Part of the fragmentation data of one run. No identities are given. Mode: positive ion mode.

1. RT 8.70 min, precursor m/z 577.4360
115.1113, 19
117.0896, 12
173.1527, 36
175.1329, 6
231.1935, 14
233.1767, 16
243.1743, 7
269.7199, 13
272.2000, 5
298.7397, 9
299.2403, 9
301.2148, 5
327.7621, 11
356.7812, 6
568.9324, 100
569.4344, 55
569.9379, 18
570.4442, 10
571.4091, 18
571.9084, 16
572.4167, 11
575.4130, 11

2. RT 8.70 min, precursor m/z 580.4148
115.1101, 15
173.1529, 33
174.1580, 9
214.1545, 7
231.1923, 12
233.1691, 10
272.1929, 10
298.7363, 10
429.2820, 6
451.2392, 7
564.3758, 6
568.9329, 32
569.4346, 55
569.9355, 22
570.4432, 7
570.9576, 6
571.4116, 36
571.9073, 20
572.4078, 10
577.4459, 86
577.9478, 100
578.4487, 62

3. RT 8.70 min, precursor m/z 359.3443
105.0339, 24
106.0360, 3
107.0656, 3
112.0261, 4
149.0976, 3
155.1121, 3
162.8298, 4
163.0742, 100
164.0770, 14
165.0770, 6
183.1037, 3
207.9935, 3
222.1413, 3
227.0606, 4
306.2030, 3
325.2097, 3

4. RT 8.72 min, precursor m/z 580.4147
115.1111, 14
117.0909, 19
173.1529, 27
231.1930, 12
232.1977, 11
233.1755, 12
243.1744, 12
269.7193, 19
270.2195, 10
272.1963, 14
289.2369, 13
298.7381, 12
568.9325, 39
569.4358, 36
569.9376, 20
570.4351, 15
571.4099, 30
571.9097, 17
572.4117, 17
577.4445, 68
577.9483, 100
578.4523, 38

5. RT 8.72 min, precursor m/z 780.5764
115.1107, 22
117.0901, 33
173.1500, 31
174.1550, 22
199.1297, 18
231.1941, 40
233.1763, 39
261.1305, 18
283.2621, 65
284.2650, 27
305.2540, 19
365.1362, 100
528.0676, 18
591.4307, 18
647.4960, 19
714.1793, 18
747.5499, 20
772.0913, 25
776.6375, 18
777.5182, 20
778.6028, 34
778.8169, 18

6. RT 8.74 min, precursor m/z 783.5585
115.1124, 12
117.0886, 10
159.1433, 6
173.1524, 11
231.1931, 9
233.1733, 10
235.1788, 9
243.2048, 10
283.2617, 23
291.2122, 8
331.2539, 6
365.1327, 28
366.1389, 9
368.1451, 6
429.2823, 7
487.3134, 9
750.5806, 19
772.0883, 7
780.5948, 100
781.0952, 80
781.5039, 10
781.5941, 64

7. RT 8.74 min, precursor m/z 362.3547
105.0334, 40
106.0374, 11
117.0892, 4
135.1046, 4
149.0248, 4
158.8786, 6
163.0746, 100
164.0770, 30
165.0794, 7
166.0831, 5
242.0643, 4
243.0958, 4
279.2592, 4
289.1734, 4
345.3353, 7
347.1815, 4

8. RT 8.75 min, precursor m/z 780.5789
115.0747, 14
117.0905, 45
144.0766, 11
173.1530, 70
174.1561, 16
188.0956, 17
231.1951, 13
234.1811, 15
283.2607, 23
284.2605, 14
289.2347, 13
337.1045, 16
365.1354, 100
366.1401, 12
487.3149, 15
715.4180, 11
772.5858, 12
777.5338, 18
777.6122, 16
777.6327, 20
778.5309, 15
778.6328, 12

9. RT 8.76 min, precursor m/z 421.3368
121.0321, 11
121.0986, 12
134.1059, 12
142.0777, 10
149.0213, 11
149.1389, 10
158.1102, 14
159.1157, 12
171.1364, 15
172.1510, 10
173.1333, 25
199.1531, 10
202.1350, 9
203.1767, 9
209.1256, 9
213.1614, 17
215.1753, 13
217.1581, 100
218.1615, 29
325.2584, 10
338.2548, 10
403.3466, 13

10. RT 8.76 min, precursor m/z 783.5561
115.1096, 18
117.0921, 12
173.1522, 20
175.1333, 6
231.1917, 17
283.2598, 15
365.1349, 52
366.1326, 9
421.3466, 5
427.2973, 6
430.2769, 7
442.3334, 5
452.3328, 5
503.2922, 6
772.0770, 13
772.5810, 13
779.5759, 6
780.5203, 6
780.5920, 93
781.0927, 100
781.2058, 6
781.5937, 68

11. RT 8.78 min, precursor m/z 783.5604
115.1114, 9
117.0899, 6
173.1526, 15
231.1915, 6
233.1730, 8
311.2964, 4
365.1352, 43
366.1414, 21
373.8008, 4
384.2397, 3
441.2919, 5
472.8828, 4
749.5227, 4
772.0954, 4
773.0709, 10
779.5305, 5
779.5828, 5
780.5032, 5
780.5927, 76
781.0956, 76
781.5969, 77
783.5717, 100

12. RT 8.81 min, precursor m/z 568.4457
109.1005, 11
139.0735, 8
149.0971, 8
153.0912, 12
167.1037, 7
169.0831, 9
183.0998, 50
184.1037, 7
195.1001, 22
213.1087, 17
214.1167, 8
235.1664, 12
259.1620, 7
260.1772, 7
277.1787, 38
278.1803, 8
295.1890, 100
295.2235, 8
296.1931, 18
297.1982, 11
566.4022, 8
568.4409, 10

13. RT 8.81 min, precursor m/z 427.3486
120.0890, 7
137.1296, 10
145.1046, 13
149.1316, 9
192.1831, 8
197.0618, 7
201.1238, 7
223.1709, 8
229.1987, 8
267.1741, 8
269.1942, 12
311.2825, 8
341.3090, 12
381.3846, 8
391.1964, 8
407.3259, 14
409.3450, 100
410.3453, 28
411.3495, 10
425.2832, 9
425.3742, 14
425.4488, 17

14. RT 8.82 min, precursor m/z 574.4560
95.0815, 30
125.0923, 33
171.1004, 31
227.1227, 53
227.1998, 35
243.1201, 31
245.1362, 46
251.1700, 35
261.1091, 39
277.2134, 53
277.2439, 33
295.2217, 56
317.1749, 100
317.2353, 31
369.3409, 47
377.2783, 35
510.9976, 33
527.9948, 30
537.4094, 43
539.4244, 76
540.4314, 67
560.5004, 39

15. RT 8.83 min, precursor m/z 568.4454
125.0590, 4
125.0953, 5
139.1107, 6
140.1149, 5
153.0931, 5
159.0792, 4
167.1063, 9
169.0855, 5
173.0914, 5
183.1017, 22
183.2115, 5
195.1012, 18
213.1103, 8
259.1742, 6
277.1790, 32
278.1860, 5
279.1889, 4
295.1906, 100
296.1909, 24
297.1947, 4
565.4862, 5
568.4516, 5

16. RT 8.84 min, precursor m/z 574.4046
134.0967, 14
185.1163, 16
195.1353, 17
214.1168, 12
222.1356, 13
227.2054, 22
228.2046, 13
261.1049, 13
269.2504, 13
281.2430, 28
282.1974, 13
285.0064, 13
289.1363, 14
299.2469, 13
315.1672, 15
317.1727, 49
407.3446, 14
531.4543, 14
559.4605, 14
571.3835, 15
571.4473, 22
574.4117, 100

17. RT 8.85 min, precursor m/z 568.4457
111.0795, 4
125.0952, 10
133.1018, 5
139.1125, 5
149.0952, 4
167.1059, 8
169.0866, 6
175.1324, 4
183.0986, 4
195.1003, 29
209.1146, 6
213.1133, 5
241.1590, 5
259.1689, 10
277.1794, 33
278.1811, 6
279.1897, 5
295.1898, 100
296.1922, 23
297.1910, 5
551.4342, 5
568.4439, 9

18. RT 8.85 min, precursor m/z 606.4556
143.1046, 48
174.1524, 44
175.1333, 43
195.1047, 33
233.1739, 46
241.2021, 31
251.1998, 44
256.2350, 31
269.7223, 38
279.1993, 60
289.2411, 52
365.1374, 41
597.9487, 100
598.4491, 42
598.9670, 46
601.4335, 36
603.3574, 38
603.4302, 49
603.4678, 33
603.9468, 38
604.4724, 33
604.5496, 43

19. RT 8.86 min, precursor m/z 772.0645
115.1134, 76
117.0894, 42
173.1532, 100
231.1969, 64
233.1729, 36
277.2178, 33
289.2368, 25
299.2365, 54
317.2389, 23
327.7627, 49
338.1121, 29
347.2816, 29
365.7876, 31
407.3676, 32
414.8221, 34
483.3701, 26
487.3120, 29
510.8996, 25
752.6268, 26
768.7133, 24
769.4885, 26
769.5795, 36

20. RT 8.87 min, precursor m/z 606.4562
115.1093, 17
117.0911, 39
173.1542, 49
175.1295, 15
243.1697, 14
298.7365, 24
299.2374, 18
347.2201, 16
356.7784, 14
365.1349, 14
405.3162, 11
423.3614, 23
485.3384, 16
591.5065, 12
597.9543, 100
598.4513, 90
598.9588, 34
599.4517, 16
600.4384, 21
600.9288, 31
603.4880, 13
604.5302, 17

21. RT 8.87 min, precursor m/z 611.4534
107.0854, 6
115.1100, 6
117.0899, 5
121.0999, 6
173.1512, 9
174.1541, 5
185.1321, 8
191.1793, 4
214.1566, 8
231.1961, 4
243.1772, 8
285.2231, 6
286.2279, 4
295.2240, 8
340.2775, 4
405.3442, 7
423.3599, 100
424.3636, 40
425.3651, 5
608.9483, 5
609.4438, 5
609.9436, 4

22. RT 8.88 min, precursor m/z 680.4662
251.0438, 16
295.1884, 9
327.0757, 55
337.1016, 40
338.1064, 15
339.1049, 15
361.2348, 11
365.1355, 100
366.1390, 25
367.1451, 9
383.1416, 54
384.1418, 18
439.2003, 66
441.2183, 12
495.2622, 22
496.2648, 10
607.3889, 18
663.4525, 88
664.4589, 35
665.4576, 15
677.5004, 13
678.4720, 12

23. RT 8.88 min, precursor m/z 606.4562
115.1112, 21
117.0899, 18
173.1524, 30
231.1952, 16
233.1743, 10
269.7174, 17
279.1883, 10
298.7395, 12
301.2150, 8
301.7142, 9
327.7594, 16
328.2618, 9
347.2769, 9
597.9528, 100
598.4526, 58
598.9570, 29
599.4537, 7
600.4307, 20
600.9379, 10
601.4372, 7
603.4523, 10
604.5427, 7

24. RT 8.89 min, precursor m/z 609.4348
115.1120, 18
157.1217, 4
173.1528, 19
175.1334, 6
175.1613, 6
231.1936, 11
243.1774, 5
269.7155, 9
298.7386, 4
301.2195, 5
328.2655, 11
423.3604, 33
424.3633, 9
540.4337, 4
597.9542, 26
598.4563, 36
598.9548, 14
600.4307, 16
600.9349, 7
606.4686, 96
606.9690, 100
607.4686, 46

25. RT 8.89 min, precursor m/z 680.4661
251.0488, 14
261.0980, 8
283.2648, 7
327.0766, 48
328.0824, 13
337.1036, 63
338.1075, 36
365.1359, 100
366.1394, 32
383.1387, 71
384.1414, 18
439.2037, 59
440.2064, 18
441.2111, 9
495.2645, 21
496.2686, 9
607.3945, 12
608.3896, 10
663.4521, 90
664.4511, 73
665.4511, 19
677.5173, 8

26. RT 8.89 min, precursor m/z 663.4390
98.1087, 16
171.1065, 13
180.0016, 15
190.9063, 14
251.0457, 51
267.2411, 15
277.1864, 14
291.1239, 13
327.0764, 54
351.2533, 14
361.1857, 14
373.2167, 14
383.1397, 100
384.1425, 32
385.1458, 16
439.2040, 49
440.2035, 16
495.2505, 23
607.3909, 60
608.3926, 33
621.4658, 18
661.4745, 18

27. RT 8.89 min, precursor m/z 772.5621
159.1368, 27
173.1517, 100
174.1562, 30
175.1314, 28
231.1921, 49
232.1926, 21
270.2151, 35
289.2330, 27
291.2155, 28
298.7379, 30
327.7650, 33
337.1033, 20
365.1442, 29
407.3042, 23
411.3548, 22
414.8207, 26
422.3510, 21
424.3288, 23
643.4398, 27
769.5913, 38
770.5429, 22
770.6286, 20

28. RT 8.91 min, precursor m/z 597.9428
115.1106, 13
173.1526, 72
231.1936, 24
232.1938, 13
239.1622, 16
240.1693, 11
241.1996, 12
243.1669, 12
261.1460, 18
269.7149, 37
270.2154, 12
272.1987, 14
277.1792, 17
295.1881, 19
296.1924, 16
298.7388, 35
299.2365, 13
301.2234, 15
305.2133, 13
317.1704, 46
594.4782, 11
597.9496, 100

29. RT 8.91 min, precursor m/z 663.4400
131.0689, 11
133.1084, 12
203.1674, 11
251.0465, 43
267.1663, 12
269.2437, 13
291.2173, 11
307.1088, 24
327.0768, 71
328.0814, 23
353.0740, 13
383.1397, 100
384.1390, 27
439.2035, 46
440.2016, 19
495.2675, 18
551.3262, 15
607.3903, 49
608.3896, 53
609.3954, 12
660.4741, 12
661.4651, 25

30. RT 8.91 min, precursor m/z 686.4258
107.0841, 59
117.1183, 62
149.0975, 55
225.1054, 62
227.1253, 57
249.0457, 55
253.1349, 57
274.2252, 55
329.0847, 76
339.2862, 62
361.2374, 86
378.3347, 88
383.2425, 88
384.1421, 71
411.3447, 74
603.4920, 57
609.3721, 59
645.4636, 81
649.5093, 100
665.4634, 88
666.4520, 71
683.4999, 93

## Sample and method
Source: Homo sapiens
Instrument: maXis
Material: skin swab
Study: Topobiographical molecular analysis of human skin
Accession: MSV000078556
